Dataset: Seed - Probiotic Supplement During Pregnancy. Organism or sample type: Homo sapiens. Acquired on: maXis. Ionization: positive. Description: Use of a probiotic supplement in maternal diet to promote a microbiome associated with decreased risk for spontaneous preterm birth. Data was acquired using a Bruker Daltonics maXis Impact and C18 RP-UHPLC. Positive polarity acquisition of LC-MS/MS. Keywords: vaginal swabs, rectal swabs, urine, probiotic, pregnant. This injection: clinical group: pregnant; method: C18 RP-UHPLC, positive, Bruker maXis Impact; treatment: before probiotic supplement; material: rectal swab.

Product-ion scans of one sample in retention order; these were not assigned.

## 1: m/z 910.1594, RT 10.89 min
99.080=190
108.085=546
115.075=514
117.091=981
137.106=286
157.122=262
166.126=175
175.133=999
233.175=737
291.216=176

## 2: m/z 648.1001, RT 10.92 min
174.073=27
203.092=22
204.087=22
232.114=28
261.136=27
291.151=19
337.102=521
338.108=93
447.285=18
648.102=999

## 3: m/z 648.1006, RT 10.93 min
174.072=30
175.069=15
232.114=23
247.049=22
337.102=320
338.106=46
365.143=19
447.288=21
621.407=15
648.101=999

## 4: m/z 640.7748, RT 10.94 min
115.075=237
175.134=216
387.232=221
409.269=294
438.286=357
447.291=274
467.307=209
638.087=751
638.425=999
638.752=364

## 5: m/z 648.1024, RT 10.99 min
174.073=11
203.090=15
337.103=119
338.105=16
438.288=11
447.290=12
505.329=12
563.376=13
621.413=12
648.102=999

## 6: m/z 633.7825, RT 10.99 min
87.044=354
99.080=311
108.086=999
115.075=492
117.091=868
137.106=327
175.133=541
389.248=437
447.291=487
505.333=411

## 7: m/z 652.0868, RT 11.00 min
247.048=27
337.103=322
338.107=65
621.414=43
648.101=58
648.437=646
648.771=999
649.106=663
649.439=246
649.773=72

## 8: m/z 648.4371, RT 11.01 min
174.073=9
337.104=72
338.106=12
389.248=11
438.284=9
447.290=12
505.330=10
563.371=8
621.417=12
648.437=999

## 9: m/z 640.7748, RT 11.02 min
380.243=840
389.249=724
409.265=975
438.285=999
447.293=709
467.306=754
496.326=588
505.333=502
638.087=526
638.423=680

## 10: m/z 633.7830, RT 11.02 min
108.086=999
115.076=631
117.090=880
175.132=640
233.175=644
389.250=598
447.291=632
505.333=660
563.374=587
621.411=531

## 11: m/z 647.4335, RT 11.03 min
203.092=73
232.112=110
249.059=74
337.103=382
389.248=102
409.267=72
447.288=108
563.374=100
621.420=131
647.431=999

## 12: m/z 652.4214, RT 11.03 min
249.062=68
337.103=503
338.106=89
505.331=51
621.413=61
648.439=138
648.773=741
649.105=999
649.439=578
649.775=149

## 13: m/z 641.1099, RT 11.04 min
117.090=454
380.243=802
389.250=764
409.265=930
438.286=999
447.290=817
467.307=886
496.327=503
505.329=481
525.349=505

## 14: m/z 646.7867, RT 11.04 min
174.072=529
203.091=339
232.114=450
337.104=999
389.250=369
438.285=349
447.289=442
505.331=356
563.375=362
621.414=409

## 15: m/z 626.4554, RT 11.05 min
87.044=29
115.075=33
117.090=68
175.132=51
477.989=31
541.005=119
559.016=33
622.027=34
623.028=999
624.030=285

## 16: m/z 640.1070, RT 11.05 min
117.091=456
380.244=748
389.251=743
409.265=804
438.286=999
447.290=822
467.306=738
496.328=711
496.828=403
525.349=454

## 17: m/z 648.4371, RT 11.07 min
174.071=5
337.104=39
389.252=7
447.291=9
496.327=5
505.334=8
563.374=8
621.416=11
648.437=999

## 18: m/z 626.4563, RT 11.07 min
115.074=29
117.091=78
175.132=50
478.987=35
540.003=43
541.004=121
542.009=25
559.015=41
623.029=999
624.030=276

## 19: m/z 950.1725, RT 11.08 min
117.090=999
175.132=968
186.122=662
389.251=877
447.291=911
505.330=674
563.375=631
621.414=800
737.495=836
795.538=724

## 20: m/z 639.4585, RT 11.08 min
117.090=488
380.243=803
389.248=707
409.266=999
438.286=976
438.786=446
447.289=792
467.305=864
496.327=672
525.346=439

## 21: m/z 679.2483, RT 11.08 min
115.968=27
337.103=536
338.108=136
365.135=999
366.139=201
367.142=45
648.109=55
648.435=67
648.767=42
677.474=35

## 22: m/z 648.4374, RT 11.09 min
174.072=6
337.102=32
389.248=10
409.265=6
447.287=9
467.306=7
505.330=9
563.371=7
621.415=10
648.437=999

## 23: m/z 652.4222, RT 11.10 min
249.061=45
337.104=299
338.106=49
563.377=51
621.416=64
648.436=128
648.770=717
649.105=999
649.440=601
649.772=154

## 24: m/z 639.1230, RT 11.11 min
380.243=656
389.249=669
409.265=999
438.285=863
438.787=432
447.290=747
467.306=758
496.326=608
505.332=416
525.348=418

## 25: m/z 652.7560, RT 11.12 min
249.062=140
337.103=805
338.107=176
563.374=136
621.417=139
648.772=226
649.105=999
649.440=973
649.773=434
652.763=133

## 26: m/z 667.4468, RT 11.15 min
174.071=79
232.111=56
261.132=89
365.138=44
397.216=45
648.104=179
648.437=126
648.766=54
665.566=199
667.448=999

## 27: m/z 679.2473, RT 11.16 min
117.958=26
337.104=391
338.106=84
365.133=999
366.137=225
367.139=54
648.099=90
648.433=48
648.775=46
677.451=31

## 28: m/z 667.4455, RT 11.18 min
115.965=16
232.113=21
247.044=15
290.150=18
648.102=54
648.436=50
648.766=37
664.468=18
665.563=54
667.447=999

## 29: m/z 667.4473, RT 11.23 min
174.072=6
365.138=6
389.249=8
438.284=6
447.290=6
648.101=11
648.435=9
648.768=7
665.562=19
667.447=999

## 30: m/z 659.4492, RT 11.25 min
115.075=108
380.241=127
409.264=154
437.274=130
438.285=189
445.274=120
447.293=121
467.306=132
657.434=701
657.767=999

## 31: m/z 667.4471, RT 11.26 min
389.248=6
409.260=5
467.308=7
505.332=5
525.343=6
648.429=6
665.560=9
667.447=999

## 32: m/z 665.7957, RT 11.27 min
117.092=531
380.243=653
389.250=565
409.272=468
447.289=882
496.322=597
621.414=527
648.101=514
648.431=657
663.452=999

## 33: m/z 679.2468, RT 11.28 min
117.959=25
337.102=461
338.106=95
339.105=22
365.133=999
366.137=201
676.429=26
677.437=30

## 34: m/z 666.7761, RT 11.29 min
389.249=21
409.265=25
438.284=26
447.286=35
467.308=24
496.329=16
505.329=27
563.372=30
621.411=26
666.776=999

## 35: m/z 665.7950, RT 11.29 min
380.241=622
409.264=592
409.762=544
438.285=437
447.289=999
496.322=463
503.317=465
505.333=474
621.411=894
663.470=798

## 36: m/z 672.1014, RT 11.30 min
249.061=29
365.138=25
667.445=27
667.776=73
668.116=196
668.450=999
668.786=823
669.118=446
669.452=79
672.106=143

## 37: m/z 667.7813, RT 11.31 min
666.775=72
667.109=78
667.446=903
667.618=6
667.781=999
668.116=620

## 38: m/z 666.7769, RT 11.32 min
313.199=28
389.247=33
409.263=43
438.285=46
447.287=40
467.301=30
496.324=37
563.372=31
621.412=44
666.776=999

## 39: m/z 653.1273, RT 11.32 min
108.084=122
117.090=108
157.120=75
175.133=126
233.172=80
337.103=999
338.105=187
447.289=109
505.333=103
621.413=73

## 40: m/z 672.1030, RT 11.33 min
423.183=21
621.416=29
667.446=26
667.783=77
668.115=231
668.450=999
668.784=817
669.119=410
669.454=103
672.103=142

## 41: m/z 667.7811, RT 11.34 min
666.775=34
667.108=43
667.446=884
667.781=999
668.116=627

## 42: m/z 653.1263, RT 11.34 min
87.044=72
108.085=165
117.090=121
137.107=76
337.102=999
338.107=248
447.286=93
505.332=90
563.372=77
621.411=77

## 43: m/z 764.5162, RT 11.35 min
447.294=6
525.852=7
554.369=6
667.112=8
667.446=58
667.780=45
668.119=24
668.446=21
710.809=11
764.516=999

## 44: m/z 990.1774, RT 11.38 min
337.104=13
667.452=22
667.779=11
668.449=8
988.664=15
990.177=999

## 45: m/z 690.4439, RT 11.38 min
667.445=745
667.782=999
668.116=623
668.451=312
668.783=101
669.121=24
686.790=61
687.127=69
687.460=72
687.796=29

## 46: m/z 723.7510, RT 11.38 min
667.097=27
667.330=25
667.447=830
667.780=999
668.113=619
668.452=270
668.781=103
669.122=31
685.426=59
720.471=26

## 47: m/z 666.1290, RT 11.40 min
389.244=744
409.264=865
438.283=601
447.288=999
467.304=699
496.324=553
505.326=635
525.345=548
563.372=722
621.413=965

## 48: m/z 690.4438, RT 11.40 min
667.445=682
667.780=999
668.114=719
668.448=284
668.783=133
686.790=90
687.126=177
687.462=106
687.797=46

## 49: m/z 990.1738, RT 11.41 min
186.124=6
563.371=6
667.451=21
667.776=14
668.105=14
988.670=9
990.176=999

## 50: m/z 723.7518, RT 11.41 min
667.445=999
667.780=853
668.114=696
668.447=246
668.784=75
669.117=37
685.429=540
686.436=205
687.430=29
721.620=29

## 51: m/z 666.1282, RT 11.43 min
380.242=716
389.246=792
409.263=737
438.282=600
447.289=999
467.306=719
495.262=939
505.329=605
551.320=695
621.410=574

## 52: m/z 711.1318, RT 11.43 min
365.138=66
366.132=128
667.445=391
667.780=404
668.113=230
668.445=90
686.120=87
708.162=72
709.157=59
711.135=999

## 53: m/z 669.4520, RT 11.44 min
667.445=895
667.780=999

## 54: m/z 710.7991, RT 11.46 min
365.135=167
366.133=112
667.446=419
667.780=461
668.116=312
668.455=129
686.454=163
686.794=96
708.159=64
710.802=999

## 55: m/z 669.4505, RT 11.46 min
667.446=895
667.780=999

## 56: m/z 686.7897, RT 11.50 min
621.410=8
667.447=227
667.780=240
668.115=127
668.452=48
668.780=21
669.131=6
686.791=999

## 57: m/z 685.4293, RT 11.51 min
282.272=49
438.277=47
667.445=980
667.780=999
668.114=578
668.448=213
668.779=81
679.464=61
682.605=81
685.426=623

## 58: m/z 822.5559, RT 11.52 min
667.442=105
667.778=59
668.118=52
668.439=24
668.788=23
686.782=39
687.132=30
764.174=42
764.517=63
822.557=999

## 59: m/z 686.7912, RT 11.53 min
282.278=5
496.325=6
667.444=117
667.779=113
668.114=71
668.454=25
668.783=11
686.791=999

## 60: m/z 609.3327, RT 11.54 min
90.975=8
117.959=9
158.961=12
216.921=8
337.095=10
607.318=267
609.333=999
